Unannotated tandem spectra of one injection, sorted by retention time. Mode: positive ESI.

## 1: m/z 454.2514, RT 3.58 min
{[124.076,6.3%]; [331.182,14.2%]; [342.197,57.0%]; [343.205,39.7%]; [343.245,3.2%]; [365.166,7.3%]; [380.178,2.5%]; [395.204,3.1%]; [408.206,9.0%]; [410.222,19.2%]; [413.268,4.4%]; [454.251,100.0%]}

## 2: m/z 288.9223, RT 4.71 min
{[90.977,100.0%]; [220.935,29.3%]}

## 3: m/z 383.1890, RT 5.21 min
{[128.021,4.1%]; [131.085,4.1%]; [151.075,4.3%]; [159.118,4.0%]; [163.009,4.0%]; [266.967,4.0%]; [325.115,8.2%]; [365.178,10.5%]; [383.187,100.0%]}

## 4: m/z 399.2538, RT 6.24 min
{[81.070,4.1%]; [246.973,3.8%]; [306.953,4.1%]; [335.255,6.6%]; [340.949,3.5%]; [399.254,100.0%]}

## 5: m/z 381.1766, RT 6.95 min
{[101.006,3.7%]; [127.990,44.2%]; [131.967,5.4%]; [138.038,1.9%]; [140.053,16.8%]; [151.076,1.9%]; [159.999,2.3%]; [168.084,6.2%]; [174.014,5.6%]; [202.009,12.2%]; [252.178,20.2%]; [335.188,4.8%]; [353.182,2.0%]; [381.177,100.0%]}

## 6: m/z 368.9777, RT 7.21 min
{[316.988,32.5%]; [318.985,62.1%]; [332.011,52.4%]; [334.008,100.0%]; [353.953,4.9%]; [368.978,84.0%]}

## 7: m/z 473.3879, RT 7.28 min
{[81.070,13.8%]; [95.086,4.4%]; [133.065,7.5%]; [200.131,44.4%]; [269.201,100.0%]; [337.265,4.5%]; [473.391,44.7%]}

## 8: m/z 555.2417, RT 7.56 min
{[91.057,9.0%]; [223.064,8.9%]; [224.064,5.1%]; [225.043,5.9%]; [226.043,3.9%]; [285.010,6.3%]; [286.010,6.7%]; [299.062,6.2%]; [300.062,7.3%]; [355.070,6.6%]; [356.071,14.9%]; [372.102,5.3%]; [509.231,4.0%]; [511.246,2.0%]; [515.247,1.9%]; [522.204,2.5%]; [537.226,34.9%]; [555.237,100.0%]}

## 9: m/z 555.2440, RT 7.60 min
{[91.057,8.0%]; [223.064,6.3%]; [224.065,5.0%]; [225.043,5.8%]; [285.010,5.5%]; [286.010,3.1%]; [299.062,3.8%]; [355.071,6.0%]; [356.071,15.6%]; [371.100,2.3%]; [372.103,4.5%]; [374.082,2.2%]; [487.239,2.4%]; [509.233,4.4%]; [511.243,2.3%]; [522.204,2.7%]; [537.227,34.6%]; [555.237,100.0%]}

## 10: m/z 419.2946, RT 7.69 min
{[81.070,51.7%]; [93.070,41.8%]; [95.086,60.7%]; [105.070,33.5%]; [107.086,45.6%]; [109.065,100.0%]; [109.101,28.4%]; [119.086,55.5%]; [121.101,42.7%]; [123.117,74.4%]; [131.085,30.4%]; [133.101,45.3%]; [135.081,35.2%]; [145.101,65.5%]; [159.117,31.9%]; [171.117,27.4%]; [183.117,30.7%]; [419.298,53.8%]}

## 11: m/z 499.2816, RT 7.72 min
{[75.936,1.2%]; [81.069,1.4%]; [89.937,1.5%]; [90.977,14.6%]; [99.881,1.3%]; [158.964,12.1%]; [226.952,19.2%]; [468.539,1.6%]; [499.282,100.0%]}

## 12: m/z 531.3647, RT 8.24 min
{[119.086,12.0%]; [133.065,3.1%]; [195.099,18.4%]; [224.892,2.3%]; [251.126,3.6%]; [254.079,2.6%]; [302.203,2.6%]; [337.275,5.2%]; [364.697,2.3%]; [531.365,100.0%]}

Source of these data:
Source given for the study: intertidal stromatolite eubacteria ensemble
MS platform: Q Exactive
Preparation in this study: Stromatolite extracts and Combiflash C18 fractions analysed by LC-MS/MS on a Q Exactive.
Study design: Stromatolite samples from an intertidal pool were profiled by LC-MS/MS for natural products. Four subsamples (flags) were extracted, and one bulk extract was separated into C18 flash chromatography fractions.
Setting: intertidal pool
Dataset: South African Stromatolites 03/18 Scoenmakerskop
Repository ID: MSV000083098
